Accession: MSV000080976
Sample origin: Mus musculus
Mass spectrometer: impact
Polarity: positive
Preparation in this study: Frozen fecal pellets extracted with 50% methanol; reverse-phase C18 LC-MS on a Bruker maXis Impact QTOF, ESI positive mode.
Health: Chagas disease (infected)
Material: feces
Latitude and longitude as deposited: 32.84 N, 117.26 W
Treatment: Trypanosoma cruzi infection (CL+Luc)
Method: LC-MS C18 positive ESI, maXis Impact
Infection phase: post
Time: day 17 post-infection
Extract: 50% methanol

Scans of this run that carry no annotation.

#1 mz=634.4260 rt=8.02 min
#m/z;Relative intensity
175.1365;1.00
117.0943;0.91
87.0486;0.87
108.0901;0.66
605.4048;0.54
157.1266;0.47
103.0439;0.47
137.1109;0.43
375.2028;0.34
491.2832;0.32
433.2416;0.28
115.0796;0.27
99.0827;0.26
389.2530;0.25
608.3793;0.25
313.1966;0.23
317.1648;0.22
605.9113;0.21
606.4188;0.20
233.1783;0.20
597.4147;0.18
79.0723;0.17

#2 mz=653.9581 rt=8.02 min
#m/z;Relative intensity
117.0962;1.00
157.1254;0.87
650.4310;0.84
108.0900;0.82
535.3156;0.74
233.1757;0.65
175.1376;0.62
651.3867;0.55
361.1860;0.54
627.4126;0.53
419.2278;0.50
536.3065;0.46
331.2025;0.45
87.0454;0.44
593.3635;0.43
651.4347;0.41
99.0853;0.40
103.0413;0.37
186.1282;0.35
650.9304;0.33
389.2491;0.30
633.4156;0.30

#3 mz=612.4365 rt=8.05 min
#m/z;Relative intensity
175.1354;1.00
87.0504;0.66
117.0942;0.66
157.1256;0.61
609.3375;0.58
610.3463;0.50
233.1786;0.47
99.0835;0.38
108.0912;0.34
576.3881;0.32
131.0743;0.28
610.7089;0.28
184.0750;0.27

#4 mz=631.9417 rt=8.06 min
#m/z;Relative intensity
628.4207;1.00
115.0787;0.80
628.9293;0.72
175.1376;0.71
605.4080;0.63
433.2442;0.62
133.0895;0.55
375.2004;0.50
491.2788;0.45
607.3719;0.41
103.0447;0.40
117.0983;0.40
371.2552;0.38
629.4324;0.37
157.1240;0.33
99.0833;0.31
415.2503;0.31
606.4156;0.31

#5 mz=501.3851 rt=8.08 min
#m/z;Relative intensity
499.3763;1.00
305.1578;0.30

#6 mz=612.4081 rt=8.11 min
#m/z;Relative intensity
583.3958;1.00
583.8985;0.85
117.0949;0.61
609.3373;0.51
505.2944;0.38
175.1358;0.28
389.2192;0.28
279.2318;0.26
117.0603;0.25
255.1548;0.25
389.2570;0.22

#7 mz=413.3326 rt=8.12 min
#m/z;Relative intensity
413.3277;1.00
151.0769;0.05
136.0920;0.05
149.1014;0.04

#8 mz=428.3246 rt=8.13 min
#m/z;Relative intensity
120.0848;1.00
166.0895;0.45
121.0891;0.10
131.0530;0.05
165.0951;0.04
167.0943;0.04
95.0896;0.04
149.0625;0.03

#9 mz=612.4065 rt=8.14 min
#m/z;Relative intensity
612.3997;1.00
609.3460;0.06
335.1682;0.05
117.0937;0.05
610.3491;0.05
140.0723;0.04
609.4078;0.03
583.9008;0.03
175.1357;0.02
99.0838;0.02
389.2542;0.02
371.2431;0.02
447.2617;0.02

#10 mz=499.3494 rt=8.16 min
#m/z;Relative intensity
497.3622;1.00
481.3411;0.37

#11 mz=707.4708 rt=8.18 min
#m/z;Relative intensity
184.0764;1.00
117.0956;0.70
175.1359;0.41
233.1773;0.36
108.0899;0.29
157.1271;0.28
521.2912;0.25
405.2122;0.21
103.0425;0.21
579.3369;0.21
87.0485;0.20
186.1301;0.20
313.2045;0.18
637.3827;0.17
331.2090;0.17
695.4271;0.16
115.0766;0.16
678.9613;0.16
137.1125;0.15
678.4612;0.13
463.2563;0.13
667.4218;0.13

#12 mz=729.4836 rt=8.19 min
#m/z;Relative intensity
729.4734;1.00
117.0951;0.09
175.1373;0.06
108.0916;0.04
157.1262;0.04
87.0487;0.03
115.0792;0.03
389.2567;0.03
333.1528;0.03
505.3399;0.02
313.2042;0.02
623.3568;0.02
166.1330;0.02
681.4000;0.02
101.1015;0.02
565.3217;0.02
89.0662;0.02
429.2868;0.02

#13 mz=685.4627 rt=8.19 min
#m/z;Relative intensity
117.0970;1.00
175.1362;0.68
157.1263;0.64
103.0436;0.53
115.0816;0.45
87.0486;0.45
361.1891;0.32
535.3135;0.31
233.1763;0.30
137.1106;0.28
99.0850;0.27
477.2675;0.25
657.4436;0.22
108.0911;0.22
651.3959;0.22
215.1494;0.21
389.2614;0.21
313.2026;0.19
419.2267;0.17
505.3403;0.17
133.0878;0.16
231.1631;0.16

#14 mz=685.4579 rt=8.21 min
#m/z;Relative intensity
117.0947;1.00
108.0900;0.75
175.1365;0.56
233.1790;0.54
656.4462;0.52
103.0447;0.47
99.0856;0.44
477.2713;0.42
656.9465;0.40
447.2935;0.38
651.3969;0.31
389.2557;0.29
361.1851;0.27
115.0791;0.27
535.3083;0.26
157.1239;0.23
683.9469;0.22
593.3538;0.21
176.1451;0.21
177.1214;0.20
163.0981;0.20
87.0494;0.19

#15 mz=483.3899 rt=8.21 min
#m/z;Relative intensity
481.3670;1.00
453.3758;0.26
481.2647;0.16
321.2757;0.13
454.3824;0.11
480.3036;0.10

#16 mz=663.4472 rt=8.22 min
#m/z;Relative intensity
175.1379;1.00
117.0963;0.72
108.0905;0.49
157.1284;0.38
115.0821;0.37
634.4273;0.35
433.2432;0.33
661.4725;0.32
389.2563;0.31
103.0428;0.30
549.3316;0.29
87.0490;0.29
607.3706;0.28
186.1282;0.25
447.2962;0.24
661.3505;0.24
99.0865;0.20
233.1764;0.20
608.3716;0.20
166.1328;0.20
375.2088;0.19
634.9221;0.18

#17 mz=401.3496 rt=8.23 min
#m/z;Relative intensity
109.0689;1.00
97.0693;0.64
401.3438;0.34
383.3340;0.24
123.0847;0.20
299.2388;0.11
147.1209;0.11
177.1305;0.09
95.0901;0.09
161.1370;0.09
135.1215;0.08
121.1054;0.08
133.1051;0.08
149.1369;0.08
109.1056;0.08
110.0731;0.08
163.1158;0.08
159.1211;0.08
365.3216;0.07
145.1049;0.07
107.0899;0.06
81.0751;0.06

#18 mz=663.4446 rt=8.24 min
#m/z;Relative intensity
117.0947;1.00
661.4525;0.42
87.0484;0.41
103.0448;0.33
233.1775;0.31
175.1364;0.27
157.1264;0.27
313.2058;0.27
186.1271;0.23
433.2433;0.22
375.2044;0.21
491.2913;0.20
157.1076;0.20
549.3233;0.20
607.3677;0.20
634.4290;0.19
101.0992;0.18
179.1022;0.16
161.0880;0.15
371.2455;0.15
389.2527;0.14
291.2158;0.14

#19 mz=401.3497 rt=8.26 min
#m/z;Relative intensity
109.0691;1.00
97.0695;0.63
401.3438;0.30
383.3326;0.22
123.0846;0.17
299.2403;0.12
177.1310;0.10
121.1055;0.09
95.0908;0.09
109.1059;0.08
135.1210;0.08
161.1367;0.08
159.1207;0.08
133.1055;0.08
149.1360;0.07
123.1212;0.07
81.0750;0.07
107.0897;0.07
163.1166;0.07
147.1205;0.07
271.2092;0.07
175.1514;0.06

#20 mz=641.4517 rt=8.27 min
#m/z;Relative intensity
117.0963;1.00
175.1374;0.67
581.3837;0.67
108.0908;0.52
115.0789;0.47
581.7112;0.37
99.0852;0.34
233.1760;0.34
137.1089;0.33
87.0488;0.32
313.2027;0.30
582.0355;0.27
389.2157;0.26
612.9138;0.26

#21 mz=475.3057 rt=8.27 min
#m/z;Relative intensity
307.1112;1.00
251.0491;0.93
363.1730;0.76
308.1155;0.20
364.1771;0.19
252.0533;0.10
419.2354;0.07
309.1178;0.05
147.1175;0.05

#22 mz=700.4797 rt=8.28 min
#m/z;Relative intensity
184.0760;1.00
663.4286;0.95
233.1799;0.72
663.9343;0.53
565.3425;0.42
131.0761;0.42
115.0804;0.38

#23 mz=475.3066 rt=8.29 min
#m/z;Relative intensity
307.1118;1.00
251.0491;0.73
363.1752;0.66
364.1783;0.19
308.1161;0.15
252.0541;0.10
419.2419;0.07
472.3369;0.06
91.0616;0.05
175.0179;0.04
420.2415;0.04

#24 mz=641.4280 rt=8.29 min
#m/z;Relative intensity
641.4197;1.00
612.4152;0.05
117.0947;0.05
175.1392;0.04
612.9157;0.03
115.0807;0.02
108.0903;0.02
157.1094;0.02
505.3000;0.02
581.7230;0.02
563.3434;0.01
581.3792;0.01
613.4171;0.01
81.0368;0.01
99.0864;0.01
447.2560;0.01

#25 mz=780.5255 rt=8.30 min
#m/z;Relative intensity
117.0958;1.00
175.1373;0.74
115.0804;0.45
233.1786;0.44
157.1276;0.38
447.2859;0.36
137.1114;0.35
99.0849;0.28
778.8716;0.21
157.1068;0.21
108.0919;0.19
778.5256;0.19
389.2560;0.18
103.0419;0.18
215.1518;0.16
244.1713;0.16

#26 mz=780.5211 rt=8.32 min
#m/z;Relative intensity
117.0950;1.00
108.0905;0.76
175.1363;0.60
99.0857;0.47
233.1764;0.43
157.1272;0.37
87.0493;0.34
186.1276;0.34
115.0799;0.31
389.2516;0.24
180.0946;0.23
137.1079;0.22
118.0987;0.22
667.3790;0.18
551.3033;0.18
679.4645;0.18
778.8673;0.17
176.1433;0.17
751.4860;0.16
103.0439;0.15
177.1179;0.14
151.0733;0.14

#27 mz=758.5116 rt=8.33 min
#m/z;Relative intensity
117.0950;1.00
175.1357;0.72
108.0906;0.71
157.1255;0.57
233.1779;0.54
137.1114;0.36
103.0430;0.32
115.0801;0.31
87.0499;0.26
389.2549;0.23
313.1951;0.17
99.0814;0.16
739.4556;0.15
166.1319;0.15
563.3792;0.14
447.2899;0.14
623.3592;0.14
681.4060;0.14

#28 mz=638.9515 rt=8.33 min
#m/z;Relative intensity
635.4321;1.00
612.4175;0.84
581.2413;0.70
117.0966;0.59
635.9305;0.52
636.0695;0.51
175.1364;0.43
137.1111;0.37
635.7397;0.30
133.0915;0.30
637.4001;0.30
612.9068;0.29
505.2993;0.29
563.3393;0.27
87.0480;0.26
637.3134;0.22
634.9344;0.22

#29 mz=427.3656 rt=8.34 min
#m/z;Relative intensity
165.0950;1.00
166.0979;0.18
149.0989;0.17
177.0945;0.16
205.1268;0.14
203.1099;0.11
175.1150;0.08
191.1124;0.07
95.0894;0.07
135.0848;0.07
177.1270;0.06
137.0992;0.06
91.0561;0.06
231.1434;0.06
427.3608;0.06
217.1220;0.05
204.1144;0.05
175.0814;0.05
69.0739;0.05
189.1316;0.05
216.1184;0.05
121.1055;0.05

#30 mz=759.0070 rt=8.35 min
#m/z;Relative intensity
175.1379;1.00
117.0951;0.91
157.1244;0.69
186.1292;0.58
233.1796;0.50
115.0787;0.49
99.0845;0.43
447.2929;0.39
103.0449;0.33
133.0933;0.29
309.2272;0.29
449.2346;0.29
108.0921;0.28
391.2064;0.27
757.4621;0.26
87.0502;0.24
131.0727;0.23
291.2235;0.22
389.2533;0.22
175.1015;0.22
333.1573;0.21
166.1325;0.21

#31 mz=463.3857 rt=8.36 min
#m/z;Relative intensity
165.0949;1.00
427.3617;0.22
205.1268;0.18
149.1005;0.15
177.0962;0.14
428.3579;0.11
166.0988;0.10
203.1096;0.10
191.1105;0.07
219.1410;0.07
163.1157;0.06
231.1427;0.06
159.1201;0.05
345.2812;0.05
95.0880;0.05
175.1159;0.04
371.2968;0.04
189.0929;0.04
177.1299;0.04
173.1020;0.03
203.1354;0.03
97.1063;0.03

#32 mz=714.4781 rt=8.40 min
#m/z;Relative intensity
117.0956;1.00
175.1364;0.55
99.0851;0.30
87.0490;0.29
108.0903;0.28
157.1267;0.23
389.2531;0.23
157.1071;0.20
477.2710;0.20
233.1795;0.20
651.3931;0.19
115.0783;0.18
205.1089;0.18
535.3085;0.16
593.3574;0.16
685.4670;0.15
147.0699;0.14
131.0737;0.13
306.2802;0.12
505.3359;0.12
371.2462;0.11
709.4306;0.11

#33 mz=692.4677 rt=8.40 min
#m/z;Relative intensity
117.0955;1.00
175.1354;0.80
108.0903;0.76
157.1282;0.58
87.0493;0.49
99.0861;0.45
233.1767;0.43
103.0431;0.35
137.1120;0.29
157.1072;0.29
101.1016;0.27
663.4455;0.26
491.2968;0.23
389.2510;0.22
375.2000;0.21
689.7815;0.19
133.0922;0.19
115.0795;0.19
563.3821;0.17
607.3706;0.17
689.1014;0.17
630.4167;0.16

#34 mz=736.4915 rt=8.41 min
#m/z;Relative intensity
736.4805;1.00
175.1378;0.08
117.0944;0.08
380.2533;0.05
496.3336;0.05
447.2981;0.05
389.2543;0.04
525.3510;0.04
525.8553;0.04
115.0812;0.04
131.0747;0.04
157.1247;0.04
438.2919;0.04
99.0844;0.04
331.2139;0.04
87.0491;0.03
505.3384;0.03
186.1282;0.03
351.2260;0.03
621.4202;0.03
371.2373;0.03
405.2155;0.03

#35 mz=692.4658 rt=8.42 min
#m/z;Relative intensity
117.0956;1.00
175.1362;0.65
233.1768;0.58
375.1985;0.55
99.0839;0.54
87.0496;0.49
103.0434;0.44
433.2420;0.43
108.0902;0.39
491.2861;0.35
663.4526;0.35
549.3185;0.32
607.3566;0.31
157.1264;0.29
447.2916;0.28
115.0764;0.27
389.2538;0.27
563.3705;0.26
663.9534;0.26
665.4178;0.22
157.1057;0.20
390.2560;0.20

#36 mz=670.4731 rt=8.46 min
#m/z;Relative intensity
117.0951;1.00
175.1350;0.63
99.0844;0.43
157.1254;0.36
641.4321;0.32
108.0893;0.30
103.0454;0.27
89.0650;0.27
115.0807;0.25
641.9379;0.25
667.4858;0.22
447.2694;0.21

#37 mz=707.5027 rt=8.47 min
#m/z;Relative intensity
184.0771;1.00
705.4828;0.20
117.0959;0.20
131.0726;0.16
175.1366;0.13
649.7671;0.11
670.9460;0.11
115.0787;0.10
157.1274;0.10
704.4388;0.09
233.1707;0.09
185.0791;0.09
99.0846;0.09
521.3320;0.09
389.2540;0.08
405.2505;0.08
704.0986;0.06

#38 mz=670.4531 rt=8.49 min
#m/z;Relative intensity
117.0951;1.00
641.4369;0.89
641.9388;0.70
447.2873;0.52
175.1382;0.50
157.1103;0.45
389.2174;0.45
233.1817;0.33
89.0632;0.33
505.3083;0.33
487.3214;0.27
535.3386;0.26
215.1507;0.25
564.3706;0.25
642.4474;0.24
115.0810;0.23
621.3823;0.23
371.2465;0.22
506.3161;0.22

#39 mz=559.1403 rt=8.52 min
#m/z;Relative intensity
559.1348;1.00
357.0716;0.32
223.0667;0.21
301.0636;0.17
557.3680;0.16
225.0635;0.13
358.0734;0.11
356.0734;0.08
300.0659;0.08
299.0654;0.07
355.0764;0.07
285.0137;0.07
227.0452;0.07
224.0658;0.06
287.0065;0.06
283.0546;0.05
226.0595;0.05
302.0675;0.04
281.0541;0.04
447.2899;0.04
393.2071;0.03
73.0519;0.03

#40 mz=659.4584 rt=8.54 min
#m/z;Relative intensity
117.0953;1.00
447.2625;0.77
117.0586;0.62
389.2153;0.61
621.3875;0.56
563.3404;0.49
389.2538;0.46
505.3013;0.45
115.0804;0.42
175.1347;0.37
87.0488;0.36
108.0910;0.33
157.1116;0.29
659.4529;0.28
233.1862;0.25
133.0893;0.24
657.4297;0.23
656.4243;0.23
89.0645;0.22
448.2639;0.22
622.3903;0.21
255.1644;0.21

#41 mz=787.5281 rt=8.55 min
#m/z;Relative intensity
175.1360;1.00
117.0956;0.88
157.1242;0.54
115.0807;0.48
371.2449;0.38
108.0919;0.37
233.1783;0.36
186.1274;0.33
87.0484;0.31
99.0861;0.25
447.2945;0.25
505.3393;0.24
389.2607;0.22
769.4951;0.22
554.3669;0.22
511.3383;0.21
563.3708;0.21
273.1836;0.21
309.2282;0.19
137.1116;0.18
507.2831;0.18
333.1511;0.17

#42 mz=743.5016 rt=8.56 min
#m/z;Relative intensity
117.0946;1.00
175.1360;0.60
108.0904;0.59
157.1271;0.44
389.2585;0.36
99.0838;0.35
87.0493;0.34
115.0793;0.33
233.1803;0.32
651.3896;0.24
709.4342;0.23
215.1494;0.23
563.3809;0.21
447.2935;0.20
291.2182;0.19
593.3570;0.18
166.1320;0.18
438.7899;0.16
101.0992;0.15
741.4373;0.15
118.1003;0.15
477.2654;0.15

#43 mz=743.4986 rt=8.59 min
#m/z;Relative intensity
117.0953;1.00
175.1368;0.78
313.2029;0.50
157.1244;0.49
108.0894;0.47
233.1765;0.44
87.0486;0.41
157.1095;0.36
651.3934;0.33
389.2498;0.31
103.0430;0.30
186.1290;0.28
709.4341;0.27
115.0802;0.26
535.3091;0.26
563.3762;0.25
477.2669;0.24
419.2213;0.24
683.7916;0.24
291.2213;0.22
99.0848;0.21
447.2996;0.21

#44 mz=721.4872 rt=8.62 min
#m/z;Relative intensity
117.0953;1.00
175.1369;0.84
99.0846;0.54
389.2547;0.50
108.0908;0.45
87.0492;0.44
137.1127;0.40
692.9795;0.35
447.2960;0.34
157.1247;0.34
115.0806;0.30
331.2111;0.28
186.1295;0.27
433.2395;0.24
233.1767;0.24
103.0417;0.23
313.2033;0.23
665.4152;0.22
717.9920;0.22
505.3277;0.21
375.1967;0.20
607.3637;0.20

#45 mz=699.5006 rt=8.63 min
#m/z;Relative intensity
108.0901;1.00
117.0951;0.91
697.4106;0.55
175.1371;0.53
115.0811;0.46
157.1255;0.45
99.0846;0.41
696.4351;0.41
133.0898;0.39
670.4529;0.38
233.1749;0.37
639.4274;0.33
697.0838;0.33
137.1088;0.25
184.0769;0.23
696.7794;0.23
696.2289;0.22
697.4689;0.22
639.7630;0.22
87.0489;0.20
279.1891;0.19

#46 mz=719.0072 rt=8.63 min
#m/z;Relative intensity
117.0949;1.00
175.1348;0.93
715.4824;0.73
157.1245;0.59
715.9802;0.58
99.0863;0.50
389.2544;0.45
692.4714;0.40
233.1760;0.40
115.0815;0.37
692.9696;0.29
108.0891;0.29
505.3348;0.29
433.2419;0.28
331.2144;0.27
87.0506;0.27
447.2936;0.25
179.1045;0.25
716.7668;0.24
665.4083;0.23
131.0774;0.23

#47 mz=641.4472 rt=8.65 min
#m/z;Relative intensity
389.2510;1.00
117.0956;0.96
505.3322;0.59
447.2951;0.59
175.1348;0.48
563.3831;0.39
313.2052;0.38
331.2144;0.38
157.1254;0.35
477.3015;0.33
108.0904;0.32
621.4330;0.32
622.4343;0.30
595.3816;0.29
506.3419;0.27
271.1553;0.26
638.3859;0.26

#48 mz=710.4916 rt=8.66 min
#m/z;Relative intensity
707.4657;1.00
157.1255;0.83
706.9677;0.75
117.0950;0.69
103.0430;0.65
175.1396;0.60
491.2912;0.60
115.0801;0.57
161.0868;0.57
99.0854;0.55
707.2208;0.52
607.3599;0.48
108.0910;0.47
665.4107;0.47
133.0890;0.44
549.3237;0.41
708.4756;0.35
313.1964;0.35
433.2357;0.35
233.1804;0.31
205.1461;0.30
477.2990;0.28

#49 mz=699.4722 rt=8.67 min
#m/z;Relative intensity
117.0940;1.00
697.4227;0.92
670.4545;0.54
175.1354;0.51
447.2847;0.48
87.0484;0.48
331.2111;0.48
447.2596;0.45
697.7527;0.42
670.9600;0.41
639.4257;0.40
389.2137;0.40
389.2554;0.40
621.3983;0.38
679.4315;0.35
184.0794;0.33
157.1266;0.29
653.4114;0.29
671.4451;0.27
99.0857;0.27
186.1281;0.27
563.3398;0.25

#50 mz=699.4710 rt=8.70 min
#m/z;Relative intensity
699.4617;1.00
117.0940;0.04
447.2634;0.03
389.2530;0.03
670.4641;0.03
447.2976;0.02
670.9614;0.02
639.7560;0.02
697.4275;0.02
389.2129;0.02
157.1256;0.02
137.1125;0.02
505.3042;0.02
175.1376;0.02
186.1288;0.02
117.0587;0.01
697.7465;0.01
621.3912;0.01
696.2216;0.01
313.2048;0.01
563.3837;0.01
477.3054;0.01

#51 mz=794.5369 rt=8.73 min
#m/z;Relative intensity
117.0948;1.00
108.0897;0.58
175.1366;0.49
99.0843;0.45
791.8429;0.38
233.1811;0.38
115.0792;0.27
792.1829;0.27
579.3320;0.26
186.1278;0.26
637.3865;0.25
679.4545;0.22
157.1265;0.21
215.1506;0.20
447.2930;0.20
87.0494;0.19
487.3272;0.19
695.4199;0.19
505.3421;0.18
791.5319;0.18
313.2051;0.17
791.4941;0.17

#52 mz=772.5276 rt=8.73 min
#m/z;Relative intensity
175.1366;1.00
117.0953;0.94
108.0904;0.49
115.0798;0.38
157.1256;0.38
233.1799;0.36
87.0496;0.31
99.0844;0.28
137.1124;0.27
447.2953;0.26
389.2524;0.24
97.0699;0.18
186.1297;0.17
419.2276;0.17
651.3925;0.16
477.2728;0.15
159.1416;0.15
709.4486;0.14
81.0357;0.14
767.4744;0.14
166.1310;0.14
291.2242;0.13

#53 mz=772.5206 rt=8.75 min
#m/z;Relative intensity
117.0954;1.00
108.0903;0.74
175.1358;0.71
115.0796;0.60
447.2941;0.50
99.0854;0.44
389.2535;0.44
157.1237;0.39
233.1786;0.35
505.3400;0.34
186.1280;0.33
87.0490;0.27
651.3976;0.25
419.2308;0.25
709.4363;0.23
767.4909;0.22
487.3278;0.20
137.1151;0.19
361.1861;0.18
467.3105;0.18
309.2295;0.17
535.2985;0.17

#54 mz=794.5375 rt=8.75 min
#m/z;Relative intensity
117.0955;1.00
175.1379;0.50
233.1772;0.46
115.0817;0.30
99.0835;0.29
133.0914;0.29
157.1095;0.28
447.2936;0.27
791.8472;0.27
563.3700;0.23
505.3430;0.21
186.1296;0.19
331.2145;0.19
463.2500;0.18
215.1658;0.17
108.0880;0.17
291.2184;0.17
166.1314;0.16
695.4072;0.16
206.1411;0.16
389.2538;0.15
87.0496;0.14

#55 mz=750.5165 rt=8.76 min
#m/z;Relative intensity
747.8181;1.00
747.4870;0.94
748.1575;0.72
175.1374;0.63
117.0958;0.61
157.1271;0.53
108.0905;0.41
748.4943;0.33
233.1768;0.28
87.0502;0.24
115.0803;0.22
505.3342;0.19
137.1121;0.19
748.8268;0.18
447.2969;0.16
99.0858;0.15
723.4551;0.14
103.0426;0.13
215.1550;0.13
177.1186;0.12
166.1328;0.11
176.1397;0.11

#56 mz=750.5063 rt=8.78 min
#m/z;Relative intensity
747.8204;1.00
747.4869;0.89
748.1557;0.88
748.4889;0.43
175.1362;0.43
117.0961;0.34
99.0846;0.25
108.0895;0.24
233.1780;0.23
87.0494;0.22
447.2953;0.19
748.8198;0.18
389.2558;0.17
115.0798;0.16
375.2019;0.15
723.4454;0.15
157.1252;0.14
549.3411;0.12
176.1405;0.12
313.2031;0.12
721.9917;0.12
166.1344;0.12

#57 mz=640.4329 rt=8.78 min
#m/z;Relative intensity
637.3979;1.00
117.0956;0.95
638.3830;0.83
175.1350;0.67
87.0488;0.63
621.4206;0.57
157.1262;0.55
637.7171;0.53
177.1182;0.52
463.2896;0.46
525.3004;0.46
447.2929;0.44
638.0583;0.44
437.2212;0.41
99.0849;0.38
313.2079;0.38
115.0794;0.37
491.7850;0.37
133.0923;0.33
157.1102;0.33
433.2542;0.32
210.0500;0.31

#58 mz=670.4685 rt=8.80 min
#m/z;Relative intensity
117.0958;1.00
563.3754;0.79
505.3395;0.74
175.1357;0.70
447.2941;0.63
668.7463;0.55
99.0857;0.47
389.2591;0.46
621.4194;0.41
371.2382;0.33
233.1796;0.32
331.2131;0.31
668.0762;0.29
667.7358;0.28
668.3958;0.27
564.3798;0.25
115.0798;0.23
610.0703;0.21
157.1246;0.21
133.0882;0.20
313.2060;0.19
506.3358;0.17

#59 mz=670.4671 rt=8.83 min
#m/z;Relative intensity
670.4575;1.00
447.2913;0.03
117.0944;0.02
389.2512;0.02
505.3382;0.02
668.7614;0.02
157.1260;0.02
175.1350;0.02
186.1282;0.01
87.0491;0.01
563.3795;0.01
157.1086;0.01
621.4266;0.01
448.2895;0.01
331.2146;0.01
668.0692;0.01
668.4059;0.01
115.0832;0.01
429.2870;0.01
233.1757;0.01
667.7510;0.01
506.3456;0.01

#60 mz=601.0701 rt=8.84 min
#m/z;Relative intensity
117.0946;1.00
175.1371;0.78
447.2955;0.55
89.0664;0.54
313.2010;0.43
363.1660;0.41
389.2472;0.41
87.0482;0.40
133.0892;0.30
421.2050;0.29
103.0426;0.28
390.2592;0.27
505.3386;0.26
131.0747;0.24
99.0834;0.23
157.1262;0.23
595.3215;0.23
599.3358;0.23
581.3182;0.22
